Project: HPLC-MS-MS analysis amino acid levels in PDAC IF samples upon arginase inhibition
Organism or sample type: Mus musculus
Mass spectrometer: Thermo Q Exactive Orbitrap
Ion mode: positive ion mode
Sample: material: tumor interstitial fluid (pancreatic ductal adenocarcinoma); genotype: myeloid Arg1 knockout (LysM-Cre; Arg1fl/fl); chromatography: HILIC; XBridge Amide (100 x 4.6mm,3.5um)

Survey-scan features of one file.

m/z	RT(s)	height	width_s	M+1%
79.9920	550	1.9e5	19	-
116.8907	550	1.7e5	22	-
248.8961	550	1.5e5	16	-
424.9647	550	1.3e5	10	-
460.8809	550	1.0e5	11	-
410.7928	550	1.0e5	6	-
164.9348	550	1.0e5	10	-
215.0306	550	1.0e5	11	-
388.8598	550	9.4e4	9	-
178.9506	550	9.0e4	13	-
472.8029	550	8.7e4	9	-
197.9959	550	8.7e4	13	-
307.9412	550	8.6e4	11	-
486.8366	550	7.5e4	9	-
440.9082	550	6.8e4	6	-
266.8388	550	6.7e4	7	-
434.8664	552	7.1e5	10	-
310.8466	552	5.8e5	11	-
416.8549	552	4.8e5	11	-
362.9041	552	3.8e5	11	-
406.8259	552	3.4e5	10	-
77.9263	552	2.8e5	13	-
214.8401	552	2.7e5	10	-
470.8054	552	2.5e5	10	-
137.6890	552	2.3e5	11	-
432.8505	552	2.3e5	11	-
408.8235	552	2.3e5	11	-
208.0133	552	2.3e5	17	-
418.8528	552	1.8e5	10	-
236.9050	552	1.8e5	11	-
192.9062	552	1.5e5	14	-
364.9019	552	1.5e5	9	-
83.2221	552	1.4e5	11	-
312.8166	552	1.4e5	7	-
434.8482	552	1.1e5	7	-
361.9199	552	9.3e4	10	-
377.9743	552	8.5e4	9	-
302.0627	552	5.9e4	10	-
196.9610	553	6.1e5	16	-
222.8994	553	3.0e5	14	-
124.9226	553	2.9e5	17	-
373.0284	553	2.0e5	11	-
236.9024	553	1.9e5	13	-
180.9662	553	1.8e5	16	-
263.9433	553	1.5e5	14	-
280.8649	553	1.5e5	13	-
139.9145	553	1.4e5	16	-
266.9254	553	1.1e5	13	-
189.9776	553	7.6e4	11	-
154.9546	553	6.1e4	14	-
410.9845	555	3.3e5	10	-
138.9325	555	2.8e5	17	-
182.8880	555	2.3e5	17	-
463.0817	555	2.0e5	10	-
140.9423	555	2.0e5	14	-
277.1030	555	1.7e5	11	-
260.9535	555	1.7e5	14	-
358.8529	555	1.7e5	7	-
294.8449	555	1.6e5	6	-
245.1141	555	1.5e5	29	-
184.8855	555	1.3e5	11	-
490.8269	555	1.1e5	7	-
205.9614	555	1.1e5	19	-
298.9092	555	1.0e5	9	-
198.9593	555	1.0e5	14	-
80.9867	555	9.0e4	14	-
356.8545	556	5.8e5	9	-
418.8921	556	5.2e5	10	-
400.8807	556	4.3e5	9	-
318.8986	556	4.0e5	9	-
136.9576	556	3.3e5	10	-
346.9300	556	3.0e5	10	-
294.8729	556	3.0e5	11	-
136.9515	556	2.9e5	13	-
335.0729	556	2.9e5	11	-
196.8681	556	2.8e5	9	-
248.9535	556	2.8e5	14	-
136.9235	556	2.7e5	9	-
390.8519	556	2.5e5	9	-
276.9078	556	2.2e5	11	-
392.8491	556	1.7e5	9	-
194.8985	556	1.6e5	10	-
454.8314	556	1.6e5	9	-
488.8289	556	1.6e5	7	-
315.0586	556	1.4e5	10	-
158.9123	556	1.3e5	7	-
234.9562	556	1.3e5	14	-
402.8787	556	1.3e5	10	-
384.9800	556	1.2e5	7	-
266.1234	556	9.3e4	11	-
320.9154	558	7.3e5	10	-
292.8749	558	6.4e5	10	-
162.8992	558	4.9e5	10	-
120.9606	558	2.5e5	16	-
438.8573	558	2.1e5	10	-
472.8554	558	1.7e5	6	-
328.9196	558	1.3e5	9	-
79.2286	558	1.3e5	9	-
232.9584	558	1.1e5	7	-
357.0545	558	9.6e4	10	-
233.9539	558	8.2e4	6	-
193.9816	558	6.0e4	7	-
120.9795	558	5.4e4	7	-
340.8807	559	9.7e5	10	-
204.9273	559	8.4e5	11	-
78.9556	559	7.3e5	17	-
84.9112	559	5.9e5	34	-
222.9392	559	5.1e5	11	-
290.9639	559	3.6e5	10	-
304.9020	559	3.3e5	11	-
402.9182	559	3.0e5	11	-
120.9710	559	3.0e5	8	-
484.9215	559	2.8e5	7	-
482.8849	559	2.2e5	9	-
86.9086	559	2.1e5	28	-
342.8783	559	1.9e5	11	-
260.9338	559	1.8e5	9	-
395.0106	559	1.8e5	9	-
428.9334	559	1.2e5	10	-
376.8757	559	1.2e5	7	-
192.0396	559	1.1e5	10	-
386.9053	559	1.0e5	9	-
80.9537	559	9.6e4	8	-
276.9012	560	5.9e5	10	-
384.9069	560	4.4e5	10	-
422.8838	560	3.8e5	8	-
304.9414	560	3.3e5	10	-
149.9927	560	2.9e5	14	-
466.9107	560	2.9e5	10	-
374.8781	560	2.6e5	7	-
278.8988	560	2.6e5	11	-
302.9260	560	2.5e5	11	-
135.9770	560	2.2e5	14	-
412.9593	560	2.0e5	8	-
326.9050	560	1.8e5	10	-
456.8811	560	1.7e5	7	-
75.2352	560	1.6e5	10	-
206.9255	560	1.2e5	11	-
121.9156	560	1.1e5	16	-
482.9050	560	9.7e4	10	-
225.0255	560	8.6e4	11	-
368.9330	562	6.1e5	10	-
96.9217	562	5.9e5	17	-
406.9096	562	5.3e5	8	-
284.9851	562	5.0e5	28	-
104.9872	562	4.7e5	6	-
450.9361	562	3.3e5	14	-
330.9561	562	3.2e5	11	-
274.9899	562	1.8e5	20	-
243.9953	562	1.5e5	25	-
98.0001	562	1.5e5	31	-
360.9014	562	1.1e5	6	-
244.9593	562	1.1e5	7	-
178.0239	562	1.1e5	8	-
466.9309	562	1.1e5	8	-
370.9309	562	1.1e5	6	-
124.0586	562	1.1e5	20	-
260.9277	563	8.8e5	27	-
352.9593	563	6.4e5	27	-
358.9038	563	3.7e5	7	-
232.9796	563	3.7e5	15	-
106.9504	563	3.6e5	16	-
265.1116	563	2.9e5	18	-
440.9072	563	2.7e5	8	-
196.8776	563	2.3e5	18	-
98.9187	563	2.1e5	14	-
386.9449	563	1.8e5	11	-
278.8806	563	1.8e5	6	-
178.9247	563	1.7e5	13	-
396.9849	563	1.7e5	27	-
299.9825	563	1.2e5	6	-
218.9826	563	9.4e4	7	-
178.9927	563	7.6e4	21	-
95.7358	563	7.1e4	6	-
96.0442	563	5.9e4	13	-
390.9359	565	8.7e5	63	-
366.9836	565	6.2e5	11	-
188.9533	565	5.9e5	18	-
314.9824	565	4.4e5	21	-
366.9987	565	3.3e5	20	-
424.9334	565	2.7e5	20	-
71.2418	565	2.2e5	27	-
488.9129	565	1.9e5	8	-
442.9044	565	1.2e5	7	-
176.0083	565	1.2e5	8	-
182.9854	565	8.9e4	8	-
202.9592	566	6.0e5	16	-
342.9300	566	3.5e5	32	-
202.9821	566	2.1e5	9	-
202.9357	566	1.6e5	14	-
225.0343	566	1.3e5	14	-
344.9273	566	1.3e5	14	-
120.9510	566	1.2e5	11	-
243.9651	566	9.2e4	25	-
104.4918	566	8.6e4	11	-
406.9663	566	8.4e4	10	-
284.9587	567	6.5e5	22	-
104.9796	567	3.0e5	10	-
284.9930	567	2.8e5	28	-
360.8833	567	9.3e4	11	-
